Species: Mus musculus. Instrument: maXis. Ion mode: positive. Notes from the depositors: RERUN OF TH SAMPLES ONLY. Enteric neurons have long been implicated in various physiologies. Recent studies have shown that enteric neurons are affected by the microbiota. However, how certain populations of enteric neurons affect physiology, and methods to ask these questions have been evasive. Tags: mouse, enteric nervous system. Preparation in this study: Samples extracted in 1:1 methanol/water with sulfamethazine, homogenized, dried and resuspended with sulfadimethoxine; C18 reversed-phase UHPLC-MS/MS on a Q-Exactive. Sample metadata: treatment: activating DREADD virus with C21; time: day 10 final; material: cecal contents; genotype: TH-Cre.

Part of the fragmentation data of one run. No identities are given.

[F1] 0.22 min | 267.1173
<pre>
{81.0433, 10}
{98.9726, 5}
{122.0705, 100}
{123.0747, 11}
{136.9309, 4}
{144.0483, 56}
{183.1156, 4}
</pre>

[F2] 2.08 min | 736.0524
<pre>
{115.0334, 7}
{622.0267, 11}
{644.0081, 100}
{645.0150, 16}
</pre>

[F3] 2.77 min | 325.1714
<pre>
{86.0960, 3}
{101.0582, 3}
{125.0708, 4}
{126.0541, 2}
{151.0834, 2}
{189.1016, 3}
{207.1120, 29}
{225.1222, 30}
{226.1208, 3}
{245.8929, 3}
{307.1619, 7}
{323.1505, 3}
{325.1750, 100}
</pre>

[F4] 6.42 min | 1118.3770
<pre>
{497.3625, 60}
{498.3652, 16}
{499.3785, 2}
{515.3790, 2}
{644.0112, 100}
{645.0164, 18}
{646.0142, 3}
</pre>

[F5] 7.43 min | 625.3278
<pre>
{393.9696, 3}
{455.9838, 2}
{475.9938, 3}
{477.9895, 5}
{540.0071, 11}
{558.0162, 4}
{622.0286, 100}
{623.0324, 27}
{625.3372, 5}
</pre>

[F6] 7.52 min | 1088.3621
<pre>
{467.3509, 56}
{468.3549, 12}
{469.3560, 5}
{644.0076, 100}
{645.0149, 20}
</pre>

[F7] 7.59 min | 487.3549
<pre>
{263.0472, 6}
{278.9424, 3}
{319.1111, 16}
{375.1707, 15}
{487.3601, 100}
</pre>

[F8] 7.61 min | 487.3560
<pre>
{263.0442, 10}
{319.1068, 10}
{341.1779, 5}
{375.1676, 19}
{376.1779, 10}
{487.3612, 100}
</pre>

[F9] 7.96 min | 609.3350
<pre>
{200.9507, 5}
{447.2227, 3}
{607.3265, 6}
{609.3384, 100}
</pre>

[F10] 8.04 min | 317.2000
<pre>
{110.9748, 80}
{119.0857, 100}
{128.9851, 74}
{143.0857, 63}
</pre>

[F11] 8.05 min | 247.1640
<pre>
{83.0591, 7}
{100.9722, 11}
{116.9689, 7}
{124.0859, 100}
{125.0858, 8}
{148.0860, 29}
{165.1105, 10}
{185.1288, 4}
{189.1184, 5}
{203.1363, 4}
</pre>

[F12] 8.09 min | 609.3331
<pre>
{269.0102, 5}
{273.1882, 3}
{607.3202, 11}
{609.3387, 100}
</pre>

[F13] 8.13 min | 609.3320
<pre>
{200.9468, 6}
{269.0139, 5}
{447.2293, 6}
{607.3220, 10}
{609.3400, 100}
</pre>

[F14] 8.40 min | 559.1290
<pre>
{158.9616, 8}
{301.2092, 7}
{331.2180, 4}
{554.3027, 4}
{559.1309, 100}
</pre>

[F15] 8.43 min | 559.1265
<pre>
{175.0266, 1}
{223.0647, 1}
{283.2649, 2}
{559.1307, 100}
</pre>

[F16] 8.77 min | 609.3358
<pre>
{184.8889, 5}
{200.9534, 5}
{226.9495, 8}
{607.3214, 11}
{609.3414, 100}
</pre>

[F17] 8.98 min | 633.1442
<pre>
{633.1496, 100}
</pre>

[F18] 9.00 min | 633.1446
<pre>
{73.0445, 1}
{80.9468, 1}
{184.8878, 2}
{223.0600, 2}
{225.0553, 1}
{284.8174, 1}
{299.0715, 1}
{301.0594, 1}
{343.0147, 1}
{355.0689, 1}
{356.0695, 1}
{357.0666, 2}
{359.0331, 1}
{360.0284, 1}
{373.1039, 1}
{633.1493, 100}
</pre>

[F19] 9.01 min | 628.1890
<pre>
{223.0632, 49}
{224.0620, 13}
{225.0408, 31}
{266.9966, 16}
{281.0527, 13}
{283.0503, 11}
{285.0098, 28}
{299.0632, 37}
{300.0628, 11}
{301.0620, 13}
{355.0701, 100}
{356.0713, 27}
{357.0730, 11}
{359.0333, 18}
{371.1004, 16}
{429.0859, 10}
{625.0398, 22}
{625.3354, 19}
</pre>

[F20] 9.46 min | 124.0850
<pre>
{79.0537, 9}
{83.0594, 5}
{92.0507, 6}
{95.0486, 5}
{106.0643, 25}
{107.0712, 21}
{120.0794, 8}
{121.0871, 30}
{122.0949, 100}
{124.0870, 9}
</pre>

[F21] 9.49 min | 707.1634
<pre>
{80.9477, 1}
{184.8869, 3}
{223.0638, 2}
{225.0673, 1}
{242.8457, 1}
{284.8130, 2}
{299.0580, 2}
{301.0587, 1}
{342.7787, 1}
{357.0713, 2}
{358.0617, 1}
{361.0269, 2}
{362.0329, 1}
{707.1688, 100}
</pre>

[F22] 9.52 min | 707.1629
<pre>
{149.0423, 1}
{223.0691, 1}
{225.0395, 1}
{269.0008, 1}
{284.8188, 1}
{299.0663, 2}
{343.0172, 1}
{355.0779, 2}
{356.0693, 2}
{357.0714, 3}
{360.0215, 1}
{372.1064, 1}
{373.0957, 1}
{431.0933, 2}
{707.1681, 100}
</pre>

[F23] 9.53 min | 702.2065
<pre>
{184.8880, 22}
{223.0601, 17}
{266.9987, 19}
{281.0508, 19}
{285.0092, 31}
{297.0859, 15}
{299.0609, 24}
{301.0637, 12}
{341.0146, 19}
{355.0685, 100}
{356.0741, 21}
{359.0293, 45}
{360.0301, 17}
{361.0272, 12}
{371.0957, 22}
{372.1087, 11}
{429.0892, 14}
{430.0936, 13}
</pre>

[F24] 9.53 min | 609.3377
<pre>
{184.8903, 4}
{265.1010, 8}
{607.3214, 15}
{609.3385, 100}
</pre>

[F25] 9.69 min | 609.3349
<pre>
{80.9480, 6}
{184.8910, 5}
{239.0935, 4}
{607.3231, 5}
{609.3408, 100}
</pre>

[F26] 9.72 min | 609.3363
<pre>
{184.8855, 8}
{196.8620, 4}
{242.8470, 4}
{284.8087, 5}
{338.1336, 4}
{606.4334, 4}
{609.3399, 100}
</pre>

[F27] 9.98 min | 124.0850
<pre>
{77.0388, 5}
{79.0528, 10}
{96.0490, 8}
{106.0638, 23}
{107.0718, 19}
{116.9705, 9}
{120.0800, 13}
{121.0869, 26}
{122.0957, 100}
{124.0854, 29}
</pre>

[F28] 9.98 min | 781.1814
<pre>
{223.0624, 4}
{225.0398, 2}
{281.0531, 3}
{284.8079, 2}
{299.0595, 2}
{300.0609, 3}
{342.0148, 2}
{355.0687, 4}
{356.0680, 4}
{357.0648, 7}
{359.0258, 2}
{360.0289, 2}
{361.0272, 2}
{371.1002, 3}
{373.0916, 2}
{429.0862, 1}
{430.0930, 1}
{781.1881, 100}
</pre>

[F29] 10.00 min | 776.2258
<pre>
{223.0635, 22}
{224.0624, 13}
{225.0576, 11}
{281.0499, 24}
{284.8132, 12}
{285.0087, 14}
{297.0766, 12}
{299.0603, 56}
{341.0127, 14}
{355.0672, 100}
{356.0721, 38}
{357.0648, 23}
{358.0681, 13}
{359.0281, 33}
{361.0283, 18}
{371.0988, 34}
{429.0866, 19}
{430.0861, 10}
</pre>

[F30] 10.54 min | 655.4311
<pre>
{123.0380, 2}
{124.0845, 2}
{190.9023, 1}
{228.1500, 2}
{301.1402, 2}
{311.1467, 2}
{443.2930, 2}
{445.2749, 17}
{446.2716, 5}
{447.2775, 2}
{460.2946, 69}
{461.2987, 19}
{478.3016, 2}
{607.3301, 2}
{652.5585, 2}
{655.4319, 100}
</pre>

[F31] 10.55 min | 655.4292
<pre>
{117.9619, 2}
{197.0850, 2}
{255.1390, 3}
{417.2372, 3}
{418.2433, 2}
{443.2958, 3}
{445.2703, 38}
{446.2709, 8}
{447.2782, 2}
{460.2947, 75}
{461.2992, 30}
{462.3018, 5}
{478.3065, 2}
{653.5492, 2}
{655.4326, 100}
</pre>

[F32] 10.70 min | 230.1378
<pre>
{107.0594, 8}
{118.9666, 10}
{119.9741, 5}
{120.9636, 9}
{128.9633, 5}
{131.0576, 7}
{148.0863, 100}
{149.0872, 8}
{150.0646, 13}
{172.0839, 7}
{230.1399, 70}
</pre>

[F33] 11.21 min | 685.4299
<pre>
{685.4358, 100}
</pre>

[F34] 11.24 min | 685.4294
<pre>
{685.4359, 100}
</pre>

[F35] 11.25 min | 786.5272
<pre>
{122.0955, 21}
{124.0864, 100}
{125.0884, 8}
{181.0831, 2}
{226.9529, 2}
{439.2053, 7}
{495.2673, 17}
{496.2719, 8}
{497.2666, 2}
{551.3289, 34}
{552.3300, 15}
{553.3303, 3}
{607.3906, 40}
{608.3989, 18}
{609.3999, 5}
{663.4543, 29}
{664.4600, 13}
{665.4620, 4}
</pre>

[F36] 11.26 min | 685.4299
<pre>
{685.4363, 100}
</pre>

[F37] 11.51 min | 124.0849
<pre>
{77.0395, 5}
{79.0534, 25}
{106.0637, 32}
{107.0721, 26}
{121.0882, 49}
{122.0959, 100}
{124.0853, 12}
</pre>

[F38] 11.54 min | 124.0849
<pre>
{77.0379, 5}
{79.0538, 7}
{80.0564, 6}
{83.0597, 4}
{92.0489, 6}
{105.0443, 4}
{106.0653, 23}
{107.0714, 33}
{108.0748, 5}
{120.0805, 6}
{121.0873, 48}
{122.0956, 100}
{124.0861, 11}
</pre>

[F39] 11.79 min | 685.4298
<pre>
{147.0014, 2}
{158.9646, 2}
{179.0684, 3}
{183.0675, 2}
{216.9201, 5}
{218.9191, 3}
{226.9506, 8}
{317.1739, 2}
{418.1440, 2}
{437.0654, 2}
{683.4457, 3}
{683.6281, 5}
{685.4357, 100}
</pre>

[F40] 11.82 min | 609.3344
<pre>
{80.9445, 1}
{90.9747, 1}
{138.0629, 1}
{148.9820, 1}
{158.9637, 1}
{179.0713, 1}
{184.9865, 1}
{191.0687, 1}
{200.9498, 2}
{209.0768, 1}
{216.9209, 1}
{337.1270, 1}
{607.3221, 7}
{607.3824, 1}
{609.3397, 100}
</pre>

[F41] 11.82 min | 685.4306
<pre>
{80.9482, 4}
{90.9754, 2}
{132.9884, 2}
{158.9629, 8}
{162.9947, 3}
{189.0450, 2}
{200.9470, 2}
{216.9242, 5}
{218.9216, 3}
{226.9499, 7}
{239.0867, 2}
{253.0989, 2}
{351.1847, 2}
{406.9875, 3}
{683.6249, 3}
{685.4337, 100}
</pre>

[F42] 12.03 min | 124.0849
<pre>
{77.0378, 12}
{79.0535, 15}
{83.0592, 3}
{94.0639, 4}
{95.0495, 3}
{105.0432, 4}
{106.0649, 25}
{107.0718, 25}
{108.0748, 5}
{120.0794, 11}
{121.0867, 36}
{122.0953, 100}
{124.0848, 10}
</pre>

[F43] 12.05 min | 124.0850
<pre>
{65.0384, 3}
{77.0390, 7}
{79.0539, 17}
{80.0571, 5}
{81.0703, 3}
{92.0463, 5}
{93.0555, 3}
{105.0447, 3}
{106.0637, 30}
{107.0708, 16}
{108.0789, 3}
{120.0798, 16}
{121.0872, 46}
{122.0954, 100}
{124.0870, 10}
</pre>

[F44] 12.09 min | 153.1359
<pre>
{96.0800, 11}
{111.0908, 5}
{124.0852, 7}
{125.1050, 6}
{151.1234, 5}
{153.1374, 100}
</pre>

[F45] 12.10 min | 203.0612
<pre>
{144.0799, 7}
{159.0904, 5}
{163.0304, 14}
{169.0736, 7}
{170.0836, 7}
{188.0397, 19}
{201.2392, 10}
{203.0622, 100}
</pre>

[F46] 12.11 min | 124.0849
<pre>
{77.0377, 7}
{79.0540, 10}
{81.0689, 4}
{105.0438, 4}
{106.0645, 21}
{107.0707, 29}
{108.0755, 4}
{120.0801, 11}
{121.0874, 40}
{122.0953, 100}
{124.0866, 8}
</pre>
